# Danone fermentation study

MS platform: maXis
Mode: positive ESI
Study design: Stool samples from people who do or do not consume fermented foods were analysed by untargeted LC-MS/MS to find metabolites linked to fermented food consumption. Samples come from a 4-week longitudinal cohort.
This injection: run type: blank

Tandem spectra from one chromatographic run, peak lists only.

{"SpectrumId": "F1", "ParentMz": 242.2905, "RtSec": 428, "mz": [85.0604,85.1001,99.1207,105.0294,113.1364,142.9500,148.0525,173.1300,198.1368], "intensity": [184,229,153,394,140,999,165,108,140]}

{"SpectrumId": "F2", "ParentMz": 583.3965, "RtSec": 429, "mz": [101.0581,117.0906,142.9511,164.9296,175.1323,186.1171,215.1449,233.1781,242.2850,284.9137,302.7181,307.0177,341.1464,365.1335,367.1502,371.2367,388.1443,432.8262,438.7578,472.8149,476.9266,485.0738,495.0031,504.7861,565.3555,572.8966,580.8898,583.3914], "intensity": [144,283,133,150,104,185,144,283,150,127,214,127,156,208,144,121,150,116,162,156,139,121,127,127,110,133,121,999]}

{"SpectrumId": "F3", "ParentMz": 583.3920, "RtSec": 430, "mz": [117.0871,157.1050,157.1198,175.1186,186.1238,192.9200,220.9589,233.1684,246.8649,268.8951,273.1730,302.2044,313.1726,331.1312,331.2235,331.7353,344.8469,365.1358,371.2246,389.2172,399.2396,423.8423,441.2158,486.2548,487.0940,573.9354,581.4191,583.3940], "intensity": [113,33,32,38,67,33,35,32,31,40,37,76,31,42,41,32,35,67,32,40,42,42,32,42,35,37,33,999]}

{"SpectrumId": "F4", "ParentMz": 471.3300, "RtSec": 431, "mz": [196.9287,197.0470,214.9665,236.9504,251.0411,307.1124,334.9164,363.1817,371.8339,390.8028,392.8701,395.0781,408.7928,418.7410,419.2344,428.1552,434.9763,435.3585,445.8030,460.2748,468.5352,469.0260,471.3318], "intensity": [33,42,35,40,35,46,48,225,46,42,33,44,46,62,60,37,35,60,33,37,52,44,999]}

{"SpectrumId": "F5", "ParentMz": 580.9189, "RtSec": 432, "mz": [108.0850,117.0899,133.0759,139.0714,157.1228,164.9222,170.9315,205.1115,233.1836,241.1063,244.1551,273.1785,284.8925,300.8688,337.1038,339.1098,365.1402,374.7785,399.2238,408.3031,447.2749,485.2718,505.3368,554.0018,572.9830,573.9049,574.3325,579.0950], "intensity": [680,999,786,361,383,617,914,574,425,404,595,404,383,829,489,361,595,425,638,361,468,425,489,574,468,595,446,617]}

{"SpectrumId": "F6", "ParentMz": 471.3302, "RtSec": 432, "mz": [164.9328,251.0454,267.2716,302.1508,304.9230,307.1090,311.0858,312.8822,363.1361,363.1713,388.8026,394.8722,411.4214,426.8151,427.2164,435.1613,468.3087,469.3201,471.3287], "intensity": [48,235,67,57,43,256,48,48,69,96,41,62,46,41,53,46,38,129,999]}

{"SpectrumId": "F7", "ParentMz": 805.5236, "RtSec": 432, "mz": [95.0838,194.9277,198.9602,233.0756,239.9370,337.1034,360.8189,365.2022,367.1441,381.2541,414.7652,418.0217,421.0840,439.3471,439.7607,444.7893,454.9756,512.3346,706.8813,729.4403,738.6513,750.4871,759.5283,760.5379,763.4706,782.9968,792.4064,805.5335], "intensity": [88,75,114,81,68,84,62,78,91,58,81,62,65,75,81,75,62,71,58,71,120,62,227,152,65,75,78,999]}

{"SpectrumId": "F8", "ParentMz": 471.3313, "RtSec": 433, "mz": [109.1006,132.9842,152.0399,175.1391,251.0462,296.8487,307.1111,318.1712,325.9606,331.0331,334.8416,337.1001,350.9008,363.1632,386.9563,419.2359,468.2408,469.1661,469.3135,471.3300], "intensity": [43,46,48,50,182,66,180,61,52,54,32,57,34,59,39,34,37,34,91,999]}

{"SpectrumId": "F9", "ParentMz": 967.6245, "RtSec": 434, "mz": [87.0456,117.0926,192.9347,282.9396,332.1495,366.1367,419.8911,514.7633,566.9310,578.8196,592.9805,598.1137,639.3524,695.0280,706.0440,742.6792,791.7752,807.5005,873.9094,914.3365,919.4100,921.6053,922.6373,948.4359,963.6054,963.6730,964.1335,967.6155], "intensity": [108,43,65,41,56,65,47,39,65,39,50,60,41,52,58,41,43,41,47,47,50,71,50,43,41,183,47,999]}

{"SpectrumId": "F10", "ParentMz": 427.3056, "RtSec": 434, "mz": [164.9303,172.0804,205.0414,241.0797,281.1349,311.2943,327.1389,337.0980,337.8593,344.7650,344.8577,365.1372,369.1516,420.7848,424.0862,425.1372,425.2134,425.2863,425.3479,427.3026], "intensity": [43,41,37,55,67,43,41,47,43,41,41,41,32,55,49,37,677,73,32,999]}

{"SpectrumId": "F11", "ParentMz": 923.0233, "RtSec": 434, "mz": [229.9214,245.9380,246.9210,247.9335,250.9103,299.9260,319.9331,321.9301,339.9420,341.9367,411.9422,431.9460,433.9462,451.9509,453.9504,545.9539,563.9690,565.9651,566.9517,657.9727,675.9825,677.9752,678.9728,789.9902,790.9928,807.9981,923.0123], "intensity": [41,51,31,147,33,51,62,146,45,30,34,35,32,76,94,44,33,186,37,74,30,402,50,544,92,41,999]}

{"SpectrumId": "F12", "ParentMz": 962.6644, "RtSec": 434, "mz": [87.0429,101.0957,140.0753,142.9465,162.0980,164.9333,191.1174,203.1301,216.9154,270.8937,333.9142,337.1056,352.0628,356.8186,382.8729,402.9670,443.2737,548.7280,584.7893,654.7083,712.6505,739.8948,830.3914,895.9911,913.0365,921.6042,922.6280,962.6656], "intensity": [202,240,173,173,192,471,173,202,317,250,230,346,173,173,250,183,269,211,173,183,173,202,211,279,269,259,240,999]}

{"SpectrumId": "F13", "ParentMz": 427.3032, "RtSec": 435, "mz": [85.1031,140.9726,158.9829,179.1275,237.0639,273.1086,280.0459,281.1396,284.8852,290.7858,319.0194,324.0189,331.2817,333.1217,340.3174,364.8126,365.1254,365.1913,366.1980,383.2474,411.2657,412.2800,424.9666,425.2167,425.2886,425.3649,427.3048], "intensity": [43,32,35,31,69,43,52,31,28,32,29,32,31,38,31,35,34,45,28,29,74,28,28,673,80,52,999]}

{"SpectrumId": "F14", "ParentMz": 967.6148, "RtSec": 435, "mz": [87.0415,100.1050,142.9478,159.1296,186.9122,203.2166,219.1687,231.9375,284.8987,327.1383,337.1011,424.8390,470.8174,484.7827,535.2352,629.1868,856.8875,863.5618,885.5073,920.7919,921.6006,922.6069,923.0480,923.9733,952.8936,963.6614,964.6463,967.6132], "intensity": [69,38,36,38,31,36,35,50,35,55,36,36,36,45,40,41,33,35,33,38,66,36,45,43,43,69,107,999]}

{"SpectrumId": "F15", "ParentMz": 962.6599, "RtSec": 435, "mz": [87.0438,149.0099,203.1256,242.9165,306.8740,417.2464,492.0617,510.7833,531.3206,533.1393,643.4656,645.1297,649.6921,683.1939,697.1868,815.8541,863.5473,873.6423,879.4393,880.5446,921.5527,921.6237,922.6071,923.4588,944.2381,958.4364,960.9435,962.6473], "intensity": [448,343,208,187,187,260,250,229,312,219,208,239,166,208,198,270,219,219,219,187,250,614,333,198,208,291,323,999]}

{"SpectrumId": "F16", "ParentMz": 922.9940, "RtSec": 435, "mz": [175.9870,229.9221,245.9361,247.9335,250.9129,319.9322,320.9209,321.9294,339.9414,341.9369,342.9215,433.9450,453.9499,454.9310,543.9607,545.9542,563.9661,565.9604,566.9667,655.9756,657.9679,675.9851,677.9758,678.9782,769.9822,789.9914,790.9932,808.0004], "intensity": [76,82,99,273,143,107,64,199,90,133,68,123,183,91,97,111,75,382,105,64,78,60,825,114,59,999,175,57]}

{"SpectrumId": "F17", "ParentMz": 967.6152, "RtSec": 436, "mz": [87.0454,129.0555,203.1251,204.1234,261.1711,319.2086,332.8211,337.1011,483.3759,515.1525,555.0844,614.8969,614.9733,666.8062,739.6747,746.9036,773.0127,786.1586,822.5136,863.5770,921.5976,922.0396,922.6161,922.6625,963.6637,964.6695,965.6947,967.6224], "intensity": [67,22,48,21,23,22,34,28,27,24,23,26,33,22,23,22,21,27,21,30,65,25,69,53,109,43,31,999]}

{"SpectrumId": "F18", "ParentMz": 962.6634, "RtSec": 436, "mz": [87.0459,227.7665,242.0947,255.1611,259.1122,261.1623,262.9037,425.2065,426.7415,461.2108,487.3232,488.2696,563.8891,643.4316,667.0435,668.3379,671.0808,693.9496,721.5168,826.9935,847.7975,882.7202,899.6143,921.5282,921.6219,922.0386,955.4787,962.6665], "intensity": [595,240,205,185,144,171,144,171,164,130,144,130,157,164,192,144,130,130,144,130,253,150,260,144,274,137,171,999]}

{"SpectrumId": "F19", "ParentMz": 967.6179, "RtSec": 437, "mz": [87.0409,241.1008,242.0454,338.1012,378.2563,382.8781,401.7596,423.7621,426.1616,438.7507,486.0737,487.7633,555.8857,560.7060,590.3441,653.5501,658.8869,780.9623,836.7194,863.5718,864.6443,921.5931,921.6291,922.6165,963.6730,964.6564,965.5382,967.6172], "intensity": [154,89,49,40,44,44,51,55,44,40,49,55,40,40,40,47,40,55,55,67,47,61,79,160,59,59,61,999]}

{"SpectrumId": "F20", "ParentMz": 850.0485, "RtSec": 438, "mz": [256.9656,266.9283,272.8866,299.9258,315.9471,337.1068,341.9289,391.9304,451.9482,563.9791,675.9142,675.9813,807.9117,808.0027,809.0032,850.0413], "intensity": [55,51,44,45,44,44,41,61,85,89,50,157,74,999,243,224]}

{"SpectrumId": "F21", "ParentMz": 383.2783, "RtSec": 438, "mz": [98.9833,111.1152,127.1247,164.9307,171.0558,324.2007,381.2570,381.4126,383.2785], "intensity": [50,54,57,38,50,40,38,80,999]}

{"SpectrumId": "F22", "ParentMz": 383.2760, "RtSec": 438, "mz": [87.0369,123.0368,131.0809,142.9466,149.1304,215.0203,249.0467,252.8781,284.8920,302.8946,306.8665,336.8786,367.2709,373.1690,381.0797,381.1242,381.2468,383.2783], "intensity": [33,41,43,82,51,58,33,45,89,60,41,39,41,68,45,45,70,999]}

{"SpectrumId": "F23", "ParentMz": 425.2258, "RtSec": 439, "mz": [80.9440,133.0824,141.0645,141.0948,149.0617,158.9824,161.0619,180.9883,186.9059,220.9434,224.1234,237.0506,242.0798,309.1294,347.2036,362.8304,365.1329,365.1565,371.1665,383.2615,384.0800,423.2573], "intensity": [346,448,530,469,408,734,387,591,469,510,510,346,448,387,367,510,856,999,346,367,367,530]}

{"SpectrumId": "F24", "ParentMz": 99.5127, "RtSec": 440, "mz": [88.0002,89.0007,97.0092], "intensity": [518,647,999]}

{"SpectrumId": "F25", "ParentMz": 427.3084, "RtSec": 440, "mz": [160.9922,175.0294,180.9953,220.8904,225.0746,281.2862,282.1329,296.7884,354.3262,365.1578,365.1937,400.0667,404.1265,411.2583,413.7390,425.1652,425.2177,425.2758,427.3036], "intensity": [95,70,49,76,57,65,76,65,59,59,84,73,59,51,62,97,823,146,999]}

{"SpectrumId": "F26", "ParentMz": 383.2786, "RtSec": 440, "mz": [87.0416,95.0827,109.0635,113.1084,121.0295,198.9345,247.1767,266.8815,278.1384,285.0331,321.2748,336.8035,381.1343,381.2621,381.3245,381.3783,383.2765], "intensity": [56,62,70,59,51,113,62,68,53,59,93,73,56,107,59,62,999]}

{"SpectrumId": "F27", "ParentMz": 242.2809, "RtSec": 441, "mz": [85.0998,86.1056,142.9462,194.9173,242.2838], "intensity": [29,38,106,27,999]}

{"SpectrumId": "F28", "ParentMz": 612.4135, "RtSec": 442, "mz": [81.0310,117.0903,159.1374,160.0702,244.1666,283.2636,291.2241,318.8298,327.2030,329.1950,337.1030,339.2624,362.8705,392.4157,420.8172,425.2121,430.2554,462.2693,481.0049,519.2438,548.7312,569.3430,575.2012,597.3003,601.4170,609.3490,609.9587,612.4102], "intensity": [122,138,92,59,135,76,128,62,79,69,227,66,62,72,79,72,76,69,79,76,72,69,66,85,82,95,62,999]}

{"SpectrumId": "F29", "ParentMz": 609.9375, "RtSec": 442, "mz": [99.0776,116.0735,130.0724,157.0946,164.9347,176.1458,215.1429,231.2166,244.1632,279.0078,290.9094,322.8714,337.1208,370.3209,408.7274,442.7845,539.0107,549.6765,570.9597,601.4260,601.9294,605.0108,609.9303], "intensity": [629,370,647,333,462,666,721,314,537,389,407,389,999,296,407,407,314,351,370,703,555,426,481]}

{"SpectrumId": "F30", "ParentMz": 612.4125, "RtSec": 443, "mz": [87.0441,115.0729,117.0900,118.0988,175.1299,181.0076,201.1228,215.9727,233.1752,244.1671,244.2106,268.7967,271.0874,298.1656,299.2595,331.7291,338.0995,365.1408,560.8453,572.9696,586.5590,587.6727,589.9530,604.1226,608.9003,609.9095,609.9380,612.4101], "intensity": [41,42,53,42,54,28,25,33,61,57,24,44,26,29,22,36,24,29,30,24,30,36,24,24,38,30,44,999]}

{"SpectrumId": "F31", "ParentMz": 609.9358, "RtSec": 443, "mz": [117.0911,118.0935,141.0608,158.9692,164.9340,175.1330,177.0867,206.1425,213.1171,215.1492,218.9498,233.1670,255.2314,273.6970,282.1733,283.2733,288.8654,291.2155,292.8688,302.1959,302.8962,356.3059,365.1327,408.3002,412.8252,418.2824,442.8938,508.8639], "intensity": [999,362,405,362,420,492,434,521,449,362,463,304,376,507,348,290,304,290,319,333,507,362,333,333,391,550,333,333]}

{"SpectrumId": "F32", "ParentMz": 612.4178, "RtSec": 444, "mz": [87.0434,88.0511,115.0737,117.0957,175.1343,186.1265,186.9004,209.1521,221.1196,227.1320,244.1650,255.1544,278.8577,313.1979,314.9053,365.1307,418.8362,425.2044,429.3867,448.3001,553.8397,597.4666,601.4216,609.3495,609.9453,610.4600,610.5726,612.4157], "intensity": [34,52,30,31,56,52,28,34,30,60,90,32,30,35,37,30,60,31,46,38,30,41,49,32,38,43,77,999]}

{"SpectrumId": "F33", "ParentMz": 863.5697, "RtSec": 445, "mz": [82.9440,87.0456,142.9494,164.9336,212.0966,262.9079,279.8207,352.8564,359.0461,382.8612,410.1635,428.8003,430.8029,437.9740,471.2905,475.8755,502.7508,505.7688,734.7600,759.5079,760.5244,770.5546,817.0766,817.5566,818.5579,823.0359,859.6329,863.5746], "intensity": [60,101,63,82,76,57,63,95,76,73,73,70,60,63,73,105,73,63,70,60,120,79,70,98,114,60,133,999]}

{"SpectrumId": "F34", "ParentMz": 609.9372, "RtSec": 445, "mz": [133.0869,135.0784,157.1238,183.0961,186.1197,205.8936,215.1464,227.0954,233.1560,243.0575,244.1666,266.8601,327.1795,376.7982,381.1220,389.8197,395.2462,404.8248,456.3535,552.0485,568.9343,587.2881,601.9240,607.6819], "intensity": [382,309,235,309,264,250,382,411,338,323,999,353,279,294,294,279,309,250,250,367,294,279,455,382]}

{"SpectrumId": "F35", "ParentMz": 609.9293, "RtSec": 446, "mz": [99.0804,145.0865,171.0645,175.1062,199.1249,200.9084,206.9705,222.1114,244.1796,245.1637,337.1018,338.1130,351.2509,358.8380,372.2322,384.2253,390.8036,400.8013,410.8620,447.2917,505.3425,542.8234,551.7316,566.7333,572.4100,601.9024,602.9268,606.6564], "intensity": [628,628,514,714,514,599,657,771,828,714,999,714,514,742,571,856,542,771,628,771,657,599,628,856,571,771,714,571]}

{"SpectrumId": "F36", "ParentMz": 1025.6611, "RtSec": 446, "mz": [87.0440,98.9854,101.0935,143.0586,184.8940,197.1154,203.1324,212.1411,242.1494,296.9112,337.0547,337.1112,388.0945,464.7704,476.9921,552.7137,574.6877,750.4786,772.1510,906.7353,929.0308,936.4569,979.6420,980.6702,1021.7053,1022.7098,1023.7050,1025.6631], "intensity": [27,35,23,39,21,25,28,24,32,25,32,38,30,24,21,37,21,26,21,23,22,22,60,49,55,94,45,999]}

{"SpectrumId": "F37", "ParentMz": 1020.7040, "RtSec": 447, "mz": [87.0438,145.0813,247.1534,318.8254,337.1050,346.9015,448.7789,495.1326,526.5875,544.7850,556.7015,607.7005,618.7017,660.4569,776.8716,796.9395,868.5799,871.0544,889.0353,951.4398,979.6732,979.7747,980.6002,980.6797,992.0740,992.7230,1017.1030,1020.6921], "intensity": [827,172,224,250,198,258,172,181,207,215,207,181,207,198,181,164,190,233,172,267,241,198,172,336,198,207,198,999]}

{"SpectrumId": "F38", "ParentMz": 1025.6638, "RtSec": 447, "mz": [87.0458,88.0435,167.0786,226.1097,297.0208,306.8545,330.1876,504.7603,565.3486,677.9747,678.8575,747.5341,780.1944,838.9498,879.5757,921.5791,927.1505,938.6269,979.5405,979.6803,980.6650,991.3508,1012.2311,1020.7013,1021.7045,1022.7117,1023.7360,1025.6659], "intensity": [82,51,35,79,55,35,34,32,46,37,45,51,34,43,42,34,43,48,43,69,62,45,35,40,208,103,71,999]}

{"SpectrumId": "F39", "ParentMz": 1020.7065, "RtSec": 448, "mz": [87.0444,89.0536,170.9404,183.0591,186.1690,257.1629,266.8779,274.0093,304.8249,365.1430,457.0180,590.9879,608.9907,637.5062,767.0078,798.6325,810.6050,833.5481,864.6075,921.0396,921.6140,975.5219,979.6357,980.6427,997.5554,1018.1898,1019.0566,1020.7051], "intensity": [999,73,81,73,127,100,77,108,81,77,96,123,73,142,88,77,85,77,100,108,142,88,215,154,85,104,108,561]}

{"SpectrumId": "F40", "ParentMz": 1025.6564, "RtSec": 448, "mz": [87.0432,88.0473,142.9470,185.1032,203.1252,224.0089,288.8530,332.0464,337.1087,365.1391,404.8407,429.7888,480.0925,518.8029,587.2061,640.6633,705.4522,875.5903,907.5285,929.3041,979.6545,980.6512,981.6513,999.2990,1021.6960,1022.7206,1023.7154,1025.6641], "intensity": [115,23,25,29,38,21,20,21,30,22,21,30,22,21,21,32,21,20,27,21,62,33,21,27,110,60,22,999]}

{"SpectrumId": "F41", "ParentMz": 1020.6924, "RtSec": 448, "mz": [87.0399,164.9267,213.8476,226.9471,231.1058,283.0211,291.2177,384.8066,389.7921,404.7481,446.8098,502.7417,509.8044,514.9223,515.0279,580.7256,612.7360,688.6825,845.0875,863.5687,865.5493,875.5883,879.7537,957.0871,971.1785,979.6578,1018.3624,1018.7031], "intensity": [999,270,270,259,270,541,306,235,223,353,212,282,435,364,259,235,212,294,223,223,235,259,247,235,259,564,306,223]}

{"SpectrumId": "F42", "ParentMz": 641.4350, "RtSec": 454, "mz": [81.0322,99.0730,99.1206,117.0896,171.0022,186.1233,215.1306,233.1730,259.9513,273.1889,302.2110,313.2151,337.0973,365.1322,366.1260,368.8215,424.8143,424.9247,451.2889,487.3212,544.8223,621.9586,630.9595,638.0649,638.4548,638.9585,639.4536,641.4395], "intensity": [47,39,39,206,55,35,40,47,32,32,47,47,40,40,35,44,34,34,37,35,32,34,54,54,42,72,52,999]}

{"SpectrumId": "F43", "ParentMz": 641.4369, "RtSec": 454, "mz": [81.0326,117.0922,175.1419,215.1248,215.1472,233.1656,244.1635,273.1894,274.1880,278.2441,292.0141,292.2321,300.1244,337.1055,340.2194,382.8871,389.2433,419.2887,495.4296,543.3750,605.0219,630.9537,631.4553,638.4013,638.9667,639.4202,639.4622,641.4391], "intensity": [63,142,113,81,165,77,79,92,81,63,61,61,74,99,59,65,70,56,56,74,77,101,70,56,115,63,244,999]}

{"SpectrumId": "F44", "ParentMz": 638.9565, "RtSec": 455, "mz": [115.0692,117.0912,163.0522,174.0702,176.1344,192.7917,215.1466,226.8827,270.7080,273.1788,285.1632,302.1288,302.2046,312.2956,314.2066,337.1114,342.3531,411.0229,426.8314,431.1008,476.7339,492.3415,559.7094,591.7348,598.0986,618.6603,637.0555,638.9551], "intensity": [284,999,238,272,284,238,227,295,329,295,284,534,261,272,261,851,216,329,295,363,238,272,250,238,329,488,238,976]}

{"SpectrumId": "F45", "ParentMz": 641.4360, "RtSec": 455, "mz": [81.0319,117.0910,136.0509,175.1341,176.1315,186.1274,215.1404,233.1292,233.1722,244.1669,255.1647,271.0298,302.2159,327.2587,332.8075,389.2502,426.2137,429.2780,444.7487,516.3376,596.6642,619.8085,626.3958,630.9569,638.5308,638.9510,639.4637,641.4373], "intensity": [21,132,24,70,23,106,34,27,63,34,30,21,20,21,20,24,22,25,22,25,20,22,31,47,20,43,33,999]}

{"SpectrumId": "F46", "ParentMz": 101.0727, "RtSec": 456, "mz": [98.0075,101.0723], "intensity": [213,999]}

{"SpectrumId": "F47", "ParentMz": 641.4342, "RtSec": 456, "mz": [101.9233,117.0889,133.0844,157.1095,166.1295,175.1379,186.1254,215.1456,222.0860,233.1771,244.1591,273.1893,291.2191,325.1957,365.1475,425.2098,445.2735,446.9565,549.3903,572.2908,573.8175,630.4788,630.9401,637.9672,638.9632,639.4062,639.4675,641.4362], "intensity": [23,148,21,32,21,33,61,26,20,79,63,73,28,19,38,21,23,38,36,27,21,36,27,20,83,36,122,999]}

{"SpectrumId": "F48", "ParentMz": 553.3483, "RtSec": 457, "mz": [83.0848,87.0428,138.0449,142.9486,201.1207,203.1135,233.1748,258.1634,274.8929,284.2766,286.9131,298.3456,327.2163,330.1802,337.1029,360.8727,399.2279,501.3173,527.9935,530.3328,533.5024,536.9995,539.5071,550.5598,550.6293,550.8835,551.6391,553.3474], "intensity": [56,161,52,58,54,60,71,96,45,51,45,54,47,56,169,47,45,62,141,71,49,56,49,49,285,56,180,999]}

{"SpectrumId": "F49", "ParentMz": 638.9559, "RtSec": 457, "mz": [87.0460,117.0905,137.0032,142.9454,173.1212,183.0456,213.1118,215.1536,222.1217,244.1647,294.9091,307.0901,311.1152,314.8110,331.2108,337.1122,357.7513,365.1367,387.2448,427.3035,447.2956,472.2310,586.7156,628.4600,630.4352,634.6166,637.2293,638.9602], "intensity": [241,491,208,166,216,191,191,300,233,166,225,216,191,166,258,300,300,175,216,258,216,175,200,175,508,175,208,999]}

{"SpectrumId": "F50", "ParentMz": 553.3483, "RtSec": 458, "mz": [81.0324,87.0427,89.0500,99.0931,184.9530,191.0124,200.1160,203.1284,206.9289,225.0783,261.1232,261.1691,337.0227,337.1041,390.8040,424.8032,453.0509,480.5206,528.5076,528.8560,530.8553,531.3166,533.3318,550.6273,551.3735,551.6376,551.6761,553.3474], "intensity": [128,308,103,86,74,74,143,140,81,69,69,66,69,197,69,74,81,66,86,71,64,116,64,399,111,116,74,999]}

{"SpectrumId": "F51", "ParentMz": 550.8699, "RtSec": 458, "mz": [87.0429,115.9652,140.0789,145.0896,165.0829,200.1180,218.9180,225.0459,229.1370,230.1008,244.8741,261.1692,299.3565,316.2175,319.1808,337.0997,348.9787,355.0679,356.7741,371.0847,386.8399,434.2968,486.7506,493.4093,497.9849,501.3109,528.3250,548.2858], "intensity": [999,206,285,182,222,230,238,182,246,238,190,206,206,373,230,206,206,301,198,238,174,214,182,174,190,198,285,278]}
